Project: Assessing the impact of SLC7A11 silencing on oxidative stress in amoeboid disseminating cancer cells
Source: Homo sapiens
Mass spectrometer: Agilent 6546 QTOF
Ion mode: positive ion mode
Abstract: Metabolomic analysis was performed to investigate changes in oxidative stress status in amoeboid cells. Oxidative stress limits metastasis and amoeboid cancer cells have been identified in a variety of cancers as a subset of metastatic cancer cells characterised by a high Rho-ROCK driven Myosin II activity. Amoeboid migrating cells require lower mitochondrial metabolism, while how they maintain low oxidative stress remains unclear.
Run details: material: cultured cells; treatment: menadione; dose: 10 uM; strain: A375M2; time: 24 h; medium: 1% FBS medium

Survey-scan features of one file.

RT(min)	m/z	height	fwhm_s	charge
9.56	588.139	5.2e3	16	-
9.57	155.117	1.8e4	5	-
9.57	655.392	1.7e4	12	1
9.57	143.080	1.7e4	7	-
9.57	110.059	1.4e4	12	-
9.57	521.988	1.3e4	14	-
9.57	287.095	1.1e4	6	-
9.57	215.137	9.0e3	7	-
9.57	298.137	8.8e3	6	-
9.57	124.075	8.0e3	6	-
9.57	1314.296	7.9e3	11	1
9.57	141.064	7.8e3	5	-
9.57	567.359	7.8e3	4	-
9.57	1160.320	7.3e3	13	-
9.57	1367.212	7.3e3	14	-
9.57	596.629	6.3e3	14	-
9.57	267.576	5.8e3	15	-
9.57	847.252	5.6e3	7	-
9.59	128.069	2.2e4	13	-
9.59	246.168	1.4e4	6	-
9.59	438.267	1.3e4	6	-
9.59	247.108	8.4e3	6	-
9.59	559.150	8.2e3	7	-
9.59	158.034	7.4e3	14	-
9.59	142.031	7.0e3	12	-
9.59	199.106	6.3e3	5	-
9.59	1335.285	6.0e3	12	1
9.59	139.085	5.9e3	6	-
9.59	1505.228	5.9e3	11	1
9.59	136.038	5.7e3	9	-
9.59	417.114	5.2e3	7	-
9.61	297.085	3.2e4	6	1
9.61	227.101	1.9e4	7	-
9.61	540.171	1.4e4	13	1
9.61	577.154	1.3e4	11	2
9.61	202.051	1.2e4	6	-
9.61	583.389	9.8e3	7	1
9.61	340.257	9.2e3	7	-
9.61	1040.582	7.9e3	9	1
9.61	239.083	7.5e3	14	-
